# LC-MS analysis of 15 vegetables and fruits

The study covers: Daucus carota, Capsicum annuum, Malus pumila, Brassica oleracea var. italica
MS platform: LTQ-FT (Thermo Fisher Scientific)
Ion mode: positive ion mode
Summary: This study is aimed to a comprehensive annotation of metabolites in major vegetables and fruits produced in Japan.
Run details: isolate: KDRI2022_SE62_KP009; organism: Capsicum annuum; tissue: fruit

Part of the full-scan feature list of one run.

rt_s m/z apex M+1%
3555 1041.918 5.3e4 -
3555 413.268 5.1e4 31
3555 842.389 4.6e4 42
3555 682.183 4.3e4 -
3555 614.274 4.2e4 -
3555 1171.676 3.2e4 -
3555 587.123 3.2e4 -
3555 1172.696 2.9e4 -
3555 576.325 2.4e4 -
3555 670.712 2.2e4 -
3555 660.360 2.1e4 -
3555 845.562 1.7e4 -
3555 771.243 1.6e4 -
3555 557.311 1.4e4 -
3557 1003.437 8.7e4 56
3557 448.276 5.9e4 -
3557 888.381 4.6e4 90
3557 748.641 4.1e4 -
3557 674.482 4.0e4 -
3557 624.147 3.8e4 -
3557 1033.420 3.2e4 -
3557 1274.671 3.2e4 -
3557 861.543 2.3e4 -
3557 643.162 2.2e4 -
3557 1435.746 2.1e4 -
3557 559.324 2.0e4 -
3559 879.562 1.1e5 67
3559 896.369 8.4e4 87
3559 985.421 6.4e4 -
3559 1291.692 4.7e4 67
3559 898.570 4.6e4 -
3559 497.113 4.2e4 -
3559 1471.754 4.2e4 112
3559 695.327 3.9e4 -
3559 430.266 3.7e4 -
3559 1453.746 3.2e4 -
3559 1033.934 3.2e4 -
3559 1021.445 3.1e4 -
3559 677.317 2.9e4 -
3559 787.231 2.4e4 -
3559 1165.484 2.0e4 -
3559 738.384 2.0e4 -
3559 411.251 1.8e4 -
3559 753.365 1.8e4 -
3559 464.269 1.3e4 -
3561 504.280 1.1e5 -
3561 301.216 2.7e4 -
3561 1188.680 1.8e4 -
3561 699.497 1.8e4 -
3561 611.341 1.4e4 -
3563 1042.921 1.4e4 -
3566 768.340 4.1e4 66
3566 663.300 3.6e4 -
3566 481.273 1.2e4 -
3568 794.453 6.8e4 -
3568 759.414 5.4e4 -
3568 907.888 1.9e4 -
3571 906.387 8.2e4 98
3571 777.423 3.5e4 -
3571 471.171 1.9e4 -
3571 895.560 1.2e4 -
3574 603.266 3.7e4 -
3576 673.429 3.2e4 -
3579 673.220 6.1e4 -
3579 677.176 6.1e4 -
3579 675.749 6.0e4 -
3579 859.394 3.6e4 -
3579 1456.767 3.4e4 -
3579 964.826 3.4e4 -
3579 575.181 3.3e4 -
3579 670.704 2.5e4 -
3579 592.218 2.0e4 -
3579 845.082 1.7e4 -
3579 283.204 1.2e4 -
3582 701.513 1.4e5 45
3582 659.166 1.3e5 27
3582 857.242 1.1e5 36
3582 961.410 1.0e5 95
3582 413.268 1.0e5 30
3582 1437.744 1.0e5 66
3582 679.332 1.0e5 47
3582 497.114 9.8e4 -
3582 1149.496 9.8e4 54
3582 719.523 9.0e4 41
3582 1005.455 8.2e4 51
3582 825.389 7.7e4 46
3582 677.021 7.1e4 -
3582 479.103 6.8e4 -
3582 393.102 6.3e4 -
3582 823.374 6.1e4 39
3582 847.567 6.0e4 58
3582 612.645 5.9e4 -
3582 750.204 5.6e4 -
3582 614.290 5.4e4 -
3582 843.094 5.0e4 -
3582 1420.746 4.8e4 -
3582 1171.671 4.6e4 -
3582 395.258 4.5e4 -
3582 1275.698 4.3e4 63
3582 610.565 3.7e4 -
3582 1167.492 3.6e4 43
3582 615.795 3.4e4 -
3582 671.961 3.4e4 -
3582 557.171 3.2e4 -
3582 559.326 3.1e4 -
3582 721.377 2.9e4 -
3582 1292.673 2.3e4 -
3582 901.437 2.2e4 -
3582 395.118 2.1e4 -
3582 751.775 1.9e4 -
3582 805.234 1.7e4 -
3582 467.081 1.2e4 -
3584 821.220 6.5e4 36
3584 968.893 3.2e4 -
3584 959.679 2.5e4 -
3584 538.140 2.0e4 -
3584 954.403 1.8e4 -
3586 591.176 1.8e4 -
3586 717.207 1.8e4 -
3586 1133.477 1.5e4 -
3590 501.268 2.9e4 -
3594 897.571 3.9e4 -
3594 1207.698 1.2e4 -
3597 592.320 1.3e4 -
3597 735.522 1.1e4 -
3599 880.563 2.9e4 -
3599 896.365 2.6e4 -
3599 888.382 2.0e4 -
3599 897.358 2.0e4 -
3602 602.317 4.1e4 -
3602 712.275 3.3e4 -
3602 917.435 1.5e4 -
3602 877.545 1.2e4 -
3604 211.169 8.8e4 -
3604 702.512 2.5e4 -
3604 883.586 2.1e4 -
3608 977.902 3.0e4 -
3608 847.062 1.7e4 -
3608 738.375 1.3e4 -
3610 1005.446 2.8e4 41
3610 721.257 2.7e4 -
3610 625.323 2.1e4 -
3610 1124.112 1.5e4 -
3613 607.311 6.1e4 32
3613 961.912 4.1e4 -
3613 660.359 2.5e4 -
3617 1013.401 1.6e5 64
3617 1437.770 1.5e4 -
3617 901.455 1.4e4 -
3621 838.246 8.4e4 -
3621 1059.621 3.3e4 -
3621 967.408 2.9e4 -
3621 1382.086 1.3e4 -
3621 195.088 1.1e4 -
3624 785.198 1.3e5 31
3624 767.187 8.3e4 34
3624 905.475 4.4e4 -
3624 749.175 3.9e4 -
3624 1040.917 3.4e4 40
3624 1206.698 2.9e4 -
3624 1007.599 1.8e4 71
3624 624.154 1.5e4 -
3626 803.210 6.0e4 30
3626 737.373 3.2e4 -
3626 1187.677 2.7e4 68
3626 968.890 2.7e4 -
3626 430.266 2.1e4 -
3626 898.572 1.9e4 -
3626 699.497 1.6e4 -
3626 576.328 1.5e4 -
3626 845.545 1.4e4 -
3626 831.402 1.2e4 -
3626 1061.642 1.1e4 -
3628 896.367 4.6e4 78
3628 888.379 3.5e4 95
3628 1021.456 2.1e4 46
3628 986.426 2.1e4 -
3628 677.319 1.9e4 -
3628 858.357 1.8e4 -
3628 960.402 1.6e4 -
3628 949.271 1.6e4 -
3628 695.327 1.5e4 -
3628 603.262 1.4e4 -
3628 845.560 1.2e4 -
3631 921.410 1.4e5 51
3633 1206.683 1.6e4 -
3633 343.266 1.3e4 -
3636 516.315 5.2e4 -
3636 983.392 4.5e4 58
3638 463.269 7.0e4 25
3638 970.911 5.8e4 -
3638 445.258 3.3e4 27
3638 883.395 2.7e4 88
3638 875.421 2.1e4 -
3638 209.153 1.6e4 -
3641 746.359 1.3e5 44
3641 767.285 2.4e4 -
3643 751.314 2.4e4 -
3643 711.319 2.2e4 -
3646 1297.527 1.3e4 -
